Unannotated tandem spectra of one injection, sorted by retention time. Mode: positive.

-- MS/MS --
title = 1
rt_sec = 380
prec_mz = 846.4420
438.1968 , 10.0
437.1933 , 100.0
417.2169 , 1.1
416.2142 , 9.2
415.2112 , 34.1
367.1471 , 1.5
300.1133 , 1.3
282.1405 , 2.0
281.1379 , 11.3
147.0655 , 2.9
136.0816 , 1.2
135.0799 , 13.0
129.0542 , 1.8
120.0885 , 3.0
119.0852 , 30.8

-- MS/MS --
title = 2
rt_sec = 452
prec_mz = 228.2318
228.2320 , 100.0
102.0915 , 5.5
88.0771 , 10.5

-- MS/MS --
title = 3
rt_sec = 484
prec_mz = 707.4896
707.4921 , 100.0
184.0703 , 11.8
133.0851 , 1.5
89.0595 , 1.6

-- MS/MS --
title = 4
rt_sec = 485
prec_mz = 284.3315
284.3301 , 100.0
201.0534 , 15.1
143.0477 , 4.9

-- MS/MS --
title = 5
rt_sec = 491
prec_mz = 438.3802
240.1554 , 10.6
239.1471 , 53.8
184.0753 , 8.4
177.1098 , 25.0
151.0968 , 15.0
134.0915 , 9.7
133.0863 , 100.0
89.0610 , 44.0

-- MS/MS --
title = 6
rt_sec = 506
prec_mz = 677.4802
677.4800 , 100.0
495.4054 , 2.3
184.0735 , 19.9
177.1045 , 1.4

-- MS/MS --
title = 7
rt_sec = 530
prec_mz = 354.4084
354.4090 , 100.0
265.2690 , 4.6
264.2669 , 12.4
184.0742 , 21.6
125.0020 , 5.2
61.0121 , 4.2

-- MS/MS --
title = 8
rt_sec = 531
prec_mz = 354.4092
354.4101 , 100.0
264.2693 , 20.3
186.2190 , 4.5
184.0739 , 28.1
98.9845 , 3.5

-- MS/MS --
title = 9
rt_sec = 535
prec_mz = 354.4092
354.4099 , 100.0
265.2743 , 7.0
264.2694 , 30.2
256.2666 , 1.9
242.2831 , 1.3
236.2381 , 2.4
185.0762 , 2.6
184.0732 , 47.7
130.1597 , 2.7
124.9995 , 8.3
117.0721 , 1.3
98.9853 , 1.7
96.0798 , 1.1
86.0976 , 3.6

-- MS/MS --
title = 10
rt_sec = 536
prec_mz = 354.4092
354.4103 , 100.0
265.2727 , 9.6
264.2679 , 52.2
256.2648 , 1.7
242.2876 , 1.6
236.2367 , 5.0
185.0740 , 5.1
184.0735 , 86.1
130.1553 , 2.1
124.9994 , 15.6
86.0971 , 5.9

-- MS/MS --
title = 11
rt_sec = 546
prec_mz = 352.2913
265.2708 , 10.6
264.2689 , 51.4
236.2374 , 9.8
186.0793 , 2.5
185.0740 , 4.4
184.0734 , 100.0
125.0001 , 15.2
96.0808 , 2.2
86.0979 , 6.3
71.0726 , 2.0

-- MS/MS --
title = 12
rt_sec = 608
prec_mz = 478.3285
478.3331 , 100.0
337.2721 , 47.7

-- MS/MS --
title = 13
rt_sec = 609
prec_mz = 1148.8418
783.5661 , 2.3
782.5601 , 9.1
781.5546 , 32.5
780.5523 , 73.5
772.5893 , 1.7
761.5778 , 1.8
760.5788 , 6.8
759.5731 , 25.3
758.5702 , 53.4
723.4824 , 1.8
722.4805 , 7.2
721.4778 , 16.8
598.4919 , 3.9
597.4844 , 9.6
576.5052 , 1.5
575.5068 , 2.9
186.0774 , 1.3
185.0766 , 6.3
184.0732 , 100.0
146.9809 , 7.5
125.0001 , 1.1
86.0976 , 2.0

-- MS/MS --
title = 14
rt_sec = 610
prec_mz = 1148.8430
783.5594 , 1.8
782.5620 , 8.9
781.5544 , 32.8
780.5519 , 66.9
772.5822 , 1.6
761.5840 , 1.5
760.5772 , 6.5
759.5737 , 24.6
758.5698 , 49.4
723.4855 , 2.6
722.4858 , 6.8
721.4792 , 16.6
599.4957 , 1.2
598.4886 , 3.4
597.4867 , 10.1
576.5119 , 1.9
575.5052 , 3.0
186.0801 , 1.1
185.0765 , 4.9
184.0729 , 100.0
146.9814 , 7.2
86.0967 , 1.1

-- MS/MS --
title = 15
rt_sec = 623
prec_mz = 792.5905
792.5790 , 5.9
790.5380 , 12.7
789.6168 , 1.3
789.5584 , 3.3
788.5695 , 1.5
758.5734 , 1.2
748.4955 , 3.0
747.4951 , 7.4
737.4595 , 1.4
731.4962 , 2.1
730.4844 , 3.7
729.4821 , 2.4
655.5670 , 1.6
654.5580 , 2.7
653.5508 , 6.2
651.5377 , 2.9
650.5225 , 6.2
649.5146 , 15.7
628.5411 , 3.8
627.5356 , 6.6
502.3315 , 1.2
341.3099 , 2.7
186.0758 , 1.8
185.0770 , 6.5
184.0730 , 100.0
164.0088 , 11.3
146.9805 , 2.9
120.9658 , 5.2

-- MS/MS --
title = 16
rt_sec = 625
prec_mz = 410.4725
410.4728 , 100.0
258.0070 , 2.0
242.2820 , 2.2
205.0119 , 1.4
202.9988 , 2.0
201.0076 , 1.8
192.9998 , 1.5
191.0065 , 1.9
189.0040 , 8.0
187.0056 , 1.8
186.2228 , 2.5
185.0104 , 2.3
184.0715 , 7.1
181.0553 , 1.5
181.0240 , 2.0
179.0078 , 2.3
176.9895 , 1.9
174.9885 , 3.9
173.0100 , 1.8
169.0108 , 2.2
167.0330 , 1.8
167.0027 , 2.5
163.0144 , 4.5
155.0038 , 1.5
140.9837 , 2.1
124.9997 , 5.1
102.0941 , 1.5
86.0965 , 2.8

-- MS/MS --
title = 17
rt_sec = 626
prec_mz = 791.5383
791.5417 , 6.2
789.5614 , 6.2
788.5585 , 10.8
748.4902 , 2.2
747.4919 , 6.4
731.4936 , 3.8
730.4866 , 6.9
729.4827 , 12.6
654.5548 , 2.2
653.5517 , 6.8
651.5363 , 2.3
650.5229 , 4.5
649.5166 , 12.1
628.5334 , 2.3
627.5374 , 3.2
606.4958 , 1.9
605.4915 , 2.9
502.3303 , 2.5
478.3295 , 2.0
341.3032 , 1.7
279.2681 , 2.6
186.0762 , 1.6
185.0759 , 7.8
184.0733 , 100.0
164.0091 , 8.8
146.9822 , 8.8
120.9659 , 2.7
86.0973 , 1.4

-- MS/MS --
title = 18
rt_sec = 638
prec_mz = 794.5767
792.5898 , 3.7
791.5392 , 3.3
748.4929 , 2.0
747.5027 , 1.1
732.4930 , 1.6
655.5633 , 3.2
654.5540 , 10.5
653.5519 , 17.4
651.5384 , 1.7
650.5198 , 3.3
502.3311 , 1.6
356.2997 , 1.2
186.0747 , 1.3
185.0753 , 6.3
184.0731 , 100.0
164.0094 , 1.7
146.9836 , 1.8
124.9980 , 2.1
120.9653 , 1.2

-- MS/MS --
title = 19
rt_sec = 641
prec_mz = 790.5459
790.5430 , 5.8
788.5558 , 26.1
788.4716 , 1.4
787.5959 , 3.3
786.5887 , 1.4
748.5026 , 1.4
747.4934 , 2.8
731.4917 , 5.3
730.4834 , 13.9
729.4833 , 32.3
654.5562 , 1.6
653.5504 , 7.3
650.5167 , 2.0
649.5160 , 4.9
627.5313 , 1.4
606.4958 , 3.9
605.4859 , 6.9
584.5192 , 1.4
583.5078 , 3.1
502.3274 , 2.9
279.2683 , 4.4
186.0786 , 4.7
185.0755 , 13.1
184.0729 , 100.0
164.0092 , 2.4
146.9821 , 17.1
125.0000 , 3.2
86.0966 , 2.5

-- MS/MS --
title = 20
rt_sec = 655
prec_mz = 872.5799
872.5737 , 100.0
870.6039 , 3.0
823.5383 , 2.7
807.5812 , 2.5
806.5743 , 8.1
765.5042 , 6.1
758.5690 , 2.6
708.4572 , 3.0
650.4294 , 2.4
649.4132 , 5.2
623.4891 , 2.5
605.5497 , 3.9
601.5225 , 3.1
592.3865 , 2.5
591.3771 , 4.9
533.3279 , 5.7
475.2884 , 4.6
418.2458 , 2.3
417.2510 , 4.3
283.9968 , 4.1
258.1624 , 2.9
200.1212 , 2.7
184.0734 , 14.8
146.9835 , 3.3
99.0796 , 4.0

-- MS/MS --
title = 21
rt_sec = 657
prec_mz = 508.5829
508.5817 , 100.0
506.5316 , 19.5
505.3350 , 3.6
493.5540 , 5.9
492.5534 , 9.7
256.2656 , 7.0

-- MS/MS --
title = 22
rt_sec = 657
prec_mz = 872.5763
872.5767 , 100.0
870.5975 , 3.7
870.0902 , 5.1
869.7205 , 3.2
868.7191 , 2.8
850.0664 , 2.8
823.5503 , 4.1
807.5721 , 3.5
806.5630 , 6.9
765.5011 , 5.4
747.4974 , 3.4
708.4651 , 2.7
707.4552 , 2.8
650.4238 , 4.3
649.4098 , 5.5
623.5096 , 3.2
575.5068 , 3.6
534.3324 , 3.6
533.3323 , 4.1
475.2865 , 4.2
417.2405 , 3.4
359.2076 , 3.0
341.1927 , 2.5
284.0031 , 2.7
200.1210 , 4.5
184.0739 , 12.5
146.9836 , 3.4

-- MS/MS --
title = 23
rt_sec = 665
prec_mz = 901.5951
901.5957 , 100.0
899.7700 , 6.6
899.6177 , 4.3
899.1194 , 3.8
898.7596 , 6.2
897.7576 , 3.7
766.5168 , 3.0
765.4903 , 3.3
707.4603 , 4.2
649.4158 , 4.4
591.3744 , 4.3
533.3318 , 5.3
475.2889 , 8.1
417.2470 , 5.3
341.1951 , 2.4
305.9814 , 12.9
283.9981 , 3.8
229.1432 , 2.8
184.0762 , 3.6
87.0444 , 4.3

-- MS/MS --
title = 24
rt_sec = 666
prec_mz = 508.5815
508.5805 , 100.0
506.5565 , 12.0
506.5287 , 13.0
505.3298 , 2.6
493.5538 , 5.8
492.5556 , 4.3
270.3134 , 2.9
256.2645 , 2.7
242.2783 , 3.6

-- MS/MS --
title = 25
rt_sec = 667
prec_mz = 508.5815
508.5835 , 100.0
506.5304 , 14.1
493.5605 , 3.8
492.5496 , 8.3
282.2783 , 3.5
256.2625 , 5.2

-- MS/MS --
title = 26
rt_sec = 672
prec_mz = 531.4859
531.4872 , 100.0
531.3951 , 10.4

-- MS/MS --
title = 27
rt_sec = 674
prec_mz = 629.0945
629.0950 , 100.0
586.4301 , 6.4
505.3349 , 6.6
389.2537 , 6.1

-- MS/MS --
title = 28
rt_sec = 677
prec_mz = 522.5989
522.5982 , 100.0
520.5859 , 4.7
520.5371 , 1.0
520.4941 , 0.5
466.5348 , 1.0
381.3352 , 0.6
270.3163 , 1.9
268.2985 , 0.9
201.0912 , 0.6
184.0742 , 2.7

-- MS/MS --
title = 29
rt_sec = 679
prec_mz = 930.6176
930.6166 , 100.0
928.6510 , 8.0
881.5593 , 3.6
823.5428 , 5.0
788.5355 , 3.4
767.5480 , 8.6
766.5326 , 12.5
765.4996 , 5.0
723.4925 , 5.2
649.4036 , 4.5
591.3758 , 3.7
533.3359 , 5.2
476.2929 , 3.6
475.2909 , 4.4
359.2085 , 3.8
200.1173 , 4.5
184.0719 , 8.1
164.0057 , 4.3
157.1233 , 5.2
117.0943 , 3.9
87.0435 , 7.3

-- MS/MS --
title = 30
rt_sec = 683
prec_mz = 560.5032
560.5036 , 100.0
559.5139 , 23.2

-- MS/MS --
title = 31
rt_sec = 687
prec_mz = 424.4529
424.4556 , 100.0
172.1679 , 9.2

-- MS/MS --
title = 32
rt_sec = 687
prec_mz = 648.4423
648.4387 , 100.0
646.5444 , 10.7
645.5506 , 18.8
389.2516 , 6.3
380.2400 , 5.5
337.1056 , 7.7
264.2675 , 6.8

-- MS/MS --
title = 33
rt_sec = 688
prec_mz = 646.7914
632.7641 , 49.4
591.3749 , 56.1
563.3756 , 53.0
505.3187 , 50.0
264.2690 , 100.0

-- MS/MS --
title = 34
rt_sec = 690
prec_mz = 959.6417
959.6404 , 100.0
957.6545 , 11.2
957.1409 , 4.2
823.5240 , 3.4
790.5334 , 6.9
789.5184 , 5.8
788.5208 , 14.9
765.4941 , 6.3
707.4462 , 3.8
649.4315 , 4.0
417.2433 , 5.5
157.1179 , 3.4
87.0442 , 5.5

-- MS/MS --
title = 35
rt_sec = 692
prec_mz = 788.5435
786.5973 , 3.7
786.5364 , 2.1
786.0546 , 2.5
786.0117 , 1.2
785.5839 , 7.6
784.5917 , 2.0
731.4969 , 2.4
730.4891 , 7.6
729.4841 , 12.2
649.5083 , 1.4
606.4955 , 1.6
605.4913 , 4.2
603.5320 , 1.2
583.5007 , 1.1
504.2473 , 2.1
439.2187 , 2.2
329.2411 , 1.0
279.2678 , 2.1
186.0793 , 1.5
185.0762 , 10.4
184.0731 , 100.0
167.9804 , 1.8
164.9927 , 1.2
146.9812 , 6.6
124.9984 , 2.9
86.0965 , 2.0

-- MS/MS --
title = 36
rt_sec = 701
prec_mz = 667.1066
667.1052 , 100.0
652.1198 , 5.1
651.7696 , 7.4
650.4018 , 4.3
533.3275 , 5.2
452.2841 , 4.1
394.2540 , 4.3
311.2952 , 6.3

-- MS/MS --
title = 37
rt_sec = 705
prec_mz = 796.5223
796.5253 , 59.8
794.5977 , 3.4
794.5074 , 3.4
793.5868 , 7.6
793.4994 , 2.1
792.5925 , 2.1
753.4731 , 2.4
654.5570 , 2.0
653.5508 , 3.6
185.9875 , 3.1
185.0751 , 4.8
184.0730 , 100.0
167.9816 , 5.2
146.9809 , 2.3

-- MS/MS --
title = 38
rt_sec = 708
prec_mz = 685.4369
685.4369 , 100.0
665.4672 , 0.7

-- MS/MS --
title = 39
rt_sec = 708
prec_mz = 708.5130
708.5125 , 4.7
706.4708 , 1.5
666.4628 , 1.5
665.4651 , 9.9
664.4584 , 40.8
663.4544 , 91.7
644.6010 , 1.3
610.3983 , 1.2
609.4011 , 9.1
608.3948 , 39.8
607.3925 , 100.0
607.3007 , 2.4
553.3325 , 5.6
552.3322 , 32.8
551.3301 , 87.9
497.2707 , 3.6
496.2714 , 19.9
495.2673 , 55.1
440.2095 , 3.0
439.2050 , 8.3

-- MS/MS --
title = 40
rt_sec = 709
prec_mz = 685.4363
685.4365 , 100.0

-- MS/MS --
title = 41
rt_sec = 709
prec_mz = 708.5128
708.5085 , 5.6
666.4645 , 2.0
665.4612 , 8.8
664.4581 , 43.9
663.4551 , 98.6
645.5963 , 1.3
644.5950 , 2.9
610.4020 , 1.9
609.3988 , 7.5
608.3974 , 43.9
608.3264 , 2.2
607.3920 , 100.0
607.2312 , 1.0
553.3358 , 5.9
552.3321 , 36.6
551.3303 , 95.2
497.2714 , 3.8
496.2700 , 17.0
495.2661 , 66.2
440.2050 , 2.5
439.2015 , 11.5
363.1729 , 1.1

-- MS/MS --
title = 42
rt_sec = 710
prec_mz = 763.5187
763.5100 , 1.3
761.6012 , 2.2
760.5879 , 5.5
724.5016 , 5.1
723.4940 , 20.2
643.5283 , 1.5
627.5272 , 3.7
626.5178 , 9.0
626.4709 , 1.4
625.5171 , 28.5
604.5448 , 6.1
603.5334 , 24.6
461.2694 , 1.8
443.2529 , 1.7
439.2221 , 5.7
186.0769 , 4.6
185.0763 , 8.5
184.0730 , 100.0
182.0211 , 1.3
164.0084 , 35.0
145.9974 , 2.6
138.9743 , 2.2
125.0018 , 2.0
120.9655 , 11.5
102.0713 , 1.9
101.0710 , 88.7
86.0953 , 1.9
59.0637 , 1.8

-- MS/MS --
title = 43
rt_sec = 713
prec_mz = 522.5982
522.5979 , 100.0
520.5825 , 2.7
381.3256 , 0.8
270.3177 , 2.2
184.0743 , 1.1

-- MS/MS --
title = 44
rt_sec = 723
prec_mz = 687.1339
687.1345 , 100.0
685.4405 , 35.6
684.4359 , 5.6
525.3563 , 5.4
467.8133 , 5.5

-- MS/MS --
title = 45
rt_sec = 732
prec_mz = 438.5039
438.5050 , 100.0
436.4897 , 12.2

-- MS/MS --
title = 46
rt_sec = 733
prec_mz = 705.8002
705.8010 , 100.0
703.5477 , 8.0
690.4694 , 9.9
690.1301 , 7.2
423.7694 , 5.2

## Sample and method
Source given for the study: food metagenome
Mass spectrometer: maXis
Extract: ethanol
Treatment: raw
Material: boneless pork shoulder roast
Method: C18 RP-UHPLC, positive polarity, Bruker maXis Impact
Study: GFOP - Food - Plate5 meat
Keywords: Global FoodOmics, food, metabolome, meat, raw, microbiome
